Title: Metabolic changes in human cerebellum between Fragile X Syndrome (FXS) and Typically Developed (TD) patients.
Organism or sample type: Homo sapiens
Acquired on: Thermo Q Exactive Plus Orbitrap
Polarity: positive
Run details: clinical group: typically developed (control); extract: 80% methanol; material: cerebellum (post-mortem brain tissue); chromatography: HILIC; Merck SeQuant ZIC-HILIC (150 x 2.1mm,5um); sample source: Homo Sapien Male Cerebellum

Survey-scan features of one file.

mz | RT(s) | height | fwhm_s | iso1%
212.082 | 268 | 3.4e4 | 66 | -
686.201 | 268 | 2.6e4 | 29 | -
182.009 | 268 | 2.5e4 | 110 | -
157.984 | 268 | 2.2e4 | 10 | -
154.123 | 268 | 2.1e4 | 10 | -
220.109 | 270 | 9.4e4 | 9 | -
423.183 | 270 | 2.7e4 | 20 | -
143.082 | 270 | 2.7e4 | 32 | -
185.129 | 270 | 2.2e4 | 15 | -
271.092 | 271 | 2.2e5 | 15 | -
184.097 | 271 | 1.6e5 | 16 | -
657.235 | 271 | 1.5e5 | 29 | 34
274.092 | 271 | 1.1e5 | 36 | -
137.059 | 271 | 9.9e4 | 13 | -
258.074 | 271 | 7.0e4 | 13 | -
155.997 | 271 | 4.4e4 | 201 | -
310.176 | 271 | 3.6e4 | 19 | -
181.122 | 271 | 2.2e4 | 12 | -
215.139 | 273 | 2.1e5 | 32 | -
265.176 | 273 | 7.0e4 | 15 | -
74.100 | 273 | 3.1e4 | 13 | -
152.057 | 273 | 2.9e4 | 13 | -
195.138 | 273 | 2.9e4 | 20 | -
129.066 | 273 | 2.8e4 | 25 | -
231.134 | 273 | 2.7e4 | 37 | -
153.102 | 273 | 2.2e4 | 10 | -
117.960 | 274 | 4.3e4 | 50 | -
221.074 | 274 | 3.6e4 | 32 | -
124.076 | 274 | 3.5e4 | 34 | -
279.101 | 274 | 3.3e4 | 150 | -
233.113 | 274 | 3.3e4 | 23 | -
146.118 | 275 | 1.2e5 | 15 | -
176.092 | 275 | 1.0e5 | 20 | -
90.055 | 275 | 6.6e4 | 28 | -
428.074 | 275 | 4.0e4 | 9 | -
302.196 | 275 | 3.9e4 | 60 | -
182.190 | 275 | 3.3e4 | 23 | -
138.055 | 275 | 3.2e4 | 19 | -
156.077 | 275 | 2.3e4 | 41 | -
460.239 | 277 | 1.5e5 | 17 | -
144.066 | 277 | 7.3e4 | 16 | -
74.095 | 277 | 5.6e4 | 45 | -
124.087 | 277 | 5.4e4 | 35 | -
335.174 | 277 | 3.9e4 | 6 | -
129.055 | 277 | 3.4e4 | 51 | -
186.185 | 277 | 3.4e4 | 52 | -
533.540 | 277 | 3.1e4 | 14 | -
333.177 | 278 | 1.2e5 | 12 | -
215.158 | 278 | 5.0e4 | 47 | -
192.138 | 278 | 4.1e4 | 28 | -
185.165 | 278 | 3.9e4 | 51 | -
112.018 | 278 | 3.8e4 | 29 | -
234.185 | 278 | 3.6e4 | 67 | -
216.142 | 278 | 2.8e4 | 17 | -
150.091 | 278 | 2.6e4 | 22 | -
249.107 | 280 | 1.2e5 | 9 | -
128.954 | 280 | 5.3e4 | 44 | -
279.131 | 280 | 4.4e4 | 12 | -
134.118 | 280 | 4.0e4 | 35 | -
232.170 | 280 | 3.7e4 | 153 | -
380.337 | 280 | 3.7e4 | 146 | -
297.242 | 280 | 3.1e4 | 49 | -
114.073 | 281 | 2.4e5 | 13 | -
114.080 | 281 | 1.6e5 | 13 | -
114.106 | 281 | 1.5e5 | 14 | -
86.072 | 281 | 9.3e4 | 14 | -
155.093 | 281 | 8.5e4 | 13 | -
235.973 | 281 | 5.2e4 | 10 | -
72.045 | 281 | 4.9e4 | 118 | -
578.416 | 281 | 3.0e4 | 22 | -
97.085 | 281 | 3.0e4 | 19 | -
225.196 | 281 | 2.8e4 | 10 | -
89.073 | 281 | 2.8e4 | 38 | -
97.027 | 281 | 2.6e4 | 12 | -
228.122 | 283 | 2.3e5 | 12 | -
114.059 | 283 | 1.5e5 | 16 | -
97.040 | 283 | 3.8e4 | 26 | -
214.180 | 283 | 2.9e4 | 29 | -
114.051 | 284 | 1.2e5 | 10 | -
251.947 | 284 | 3.5e4 | 12 | -
424.363 | 284 | 3.4e4 | 17 | -
89.060 | 284 | 3.2e4 | 29 | -
114.074 | 286 | 1.7e5 | 10 | -
259.049 | 286 | 5.6e4 | 12 | -
285.181 | 286 | 4.8e4 | 16 | -
326.146 | 286 | 4.7e4 | 14 | -
117.066 | 286 | 3.9e4 | 10 | -
258.170 | 286 | 3.5e4 | 42 | -
174.149 | 286 | 2.7e4 | 12 | -
171.076 | 287 | 8.2e4 | 23 | -
411.173 | 287 | 4.9e4 | 7 | -
226.082 | 287 | 4.9e4 | 13 | -
129.066 | 287 | 3.4e4 | 12 | -
93.041 | 287 | 3.1e4 | 64 | -
336.310 | 287 | 2.9e4 | 13 | -
120.086 | 289 | 6.6e4 | 10 | -
110.072 | 289 | 5.2e4 | 39 | -
206.083 | 289 | 2.8e4 | 9 | -
198.124 | 289 | 2.8e4 | 7 | -
137.045 | 290 | 1.7e5 | 4 | -
210.050 | 290 | 1.2e5 | 13 | -
192.102 | 290 | 6.3e4 | 15 | -
193.095 | 290 | 4.7e4 | 12 | -
217.027 | 290 | 4.6e4 | 9 | -
181.053 | 290 | 4.5e4 | 12 | -
157.994 | 290 | 4.3e4 | 70 | -
285.200 | 290 | 3.7e4 | 13 | -
680.480 | 290 | 3.6e4 | 15 | -
142.098 | 290 | 3.5e4 | 15 | -
278.248 | 290 | 3.4e4 | 10 | -
121.065 | 290 | 3.4e4 | 6 | -
760.219 | 290 | 3.3e4 | 150 | -
287.081 | 290 | 3.1e4 | 12 | -
170.129 | 290 | 2.9e4 | 7 | -
208.133 | 290 | 2.8e4 | 15 | -
170.154 | 290 | 2.3e4 | 6 | -
125.071 | 291 | 2.4e5 | 16 | -
131.049 | 291 | 2.4e5 | 12 | -
143.082 | 291 | 2.2e5 | 12 | -
304.059 | 291 | 1.8e5 | 13 | -
190.086 | 291 | 1.7e5 | 12 | -
167.084 | 291 | 1.5e5 | 10 | -
263.032 | 291 | 1.0e5 | 10 | -
276.127 | 291 | 8.5e4 | 12 | -
219.033 | 291 | 7.4e4 | 15 | -
178.006 | 291 | 6.9e4 | 12 | -
445.164 | 291 | 5.6e4 | 7 | -
189.123 | 291 | 5.5e4 | 22 | -
174.007 | 291 | 4.1e4 | 15 | -
110.060 | 291 | 4.0e4 | 16 | -
260.070 | 291 | 3.8e4 | 9 | -
219.043 | 291 | 3.7e4 | 12 | -
95.086 | 291 | 3.6e4 | 16 | -
153.091 | 291 | 3.0e4 | 9 | -
113.035 | 291 | 2.8e4 | 12 | -
107.050 | 293 | 1.9e5 | 12 | -
207.113 | 293 | 1.3e5 | 13 | -
91.055 | 293 | 1.0e5 | 15 | -
212.106 | 293 | 8.4e4 | 15 | -
387.085 | 293 | 7.5e4 | 10 | -
306.054 | 293 | 7.2e4 | 13 | -
175.108 | 293 | 7.0e4 | 13 | -
209.069 | 293 | 6.8e4 | 12 | -
255.145 | 293 | 6.0e4 | 16 | -
133.097 | 293 | 5.3e4 | 10 | -
409.067 | 293 | 5.1e4 | 7 | -
340.267 | 293 | 4.3e4 | 16 | -
128.107 | 293 | 4.2e4 | 15 | -
112.076 | 293 | 4.0e4 | 16 | -
212.085 | 294 | 9.1e4 | 10 | -
180.032 | 294 | 7.2e4 | 12 | -
226.024 | 294 | 6.5e4 | 12 | -
278.133 | 294 | 5.6e4 | 16 | -
166.098 | 294 | 4.8e4 | 9 | -
255.155 | 294 | 3.2e4 | 10 | -
105.070 | 294 | 3.1e4 | 12 | -
93.070 | 294 | 3.1e4 | 10 | -
187.108 | 294 | 3.1e4 | 15 | -
213.087 | 294 | 2.7e4 | 16 | -
146.081 | 296 | 2.2e5 | 33 | -
200.128 | 296 | 2.1e5 | 30 | -
166.092 | 296 | 1.5e5 | 13 | -
239.106 | 296 | 5.8e4 | 16 | -
267.173 | 296 | 5.7e4 | 23 | -
156.102 | 296 | 3.5e4 | 10 | -
226.180 | 296 | 3.0e4 | 13 | -
188.092 | 296 | 2.4e4 | 12 | -
302.125 | 297 | 2.4e5 | 9 | 16
126.066 | 297 | 2.0e5 | 10 | -
158.081 | 297 | 1.7e5 | 17 | -
276.136 | 297 | 1.7e5 | 17 | -
276.180 | 297 | 3.2e4 | 12 | -
533.442 | 299 | 3.1e4 | 13 | -
154.086 | 299 | 2.6e4 | 9 | -
133.134 | 300 | 3.8e4 | 16 | -
137.025 | 302 | 1.0e5 | 10 | -
208.064 | 302 | 8.1e4 | 14 | -
134.081 | 302 | 6.9e4 | 35 | -
156.150 | 302 | 4.4e4 | 15 | -
137.069 | 303 | 1.1e5 | 13 | -
116.962 | 303 | 4.7e4 | 12 | -
130.106 | 303 | 4.1e4 | 19 | -
172.146 | 303 | 3.7e4 | 12 | -
119.035 | 304 | 2.3e5 | 9 | -
137.032 | 304 | 2.0e5 | 13 | -
160.025 | 304 | 1.7e5 | 17 | -
196.984 | 304 | 1.4e5 | 16 | -
111.021 | 304 | 1.0e5 | 29 | -
117.139 | 304 | 7.7e4 | 25 | -
106.053 | 304 | 4.0e4 | 36 | -
237.164 | 304 | 3.5e4 | 32 | -
200.054 | 306 | 2.4e5 | 22 | -
142.086 | 306 | 1.1e5 | 17 | -
709.490 | 306 | 6.0e4 | 74 | -
89.108 | 307 | 2.4e5 | 86 | -
224.114 | 307 | 1.6e5 | 14 | -
152.071 | 307 | 1.4e5 | 17 | -
236.150 | 307 | 1.1e5 | 19 | -
275.018 | 307 | 1.1e5 | 12 | -
94.040 | 307 | 1.1e5 | 12 | -
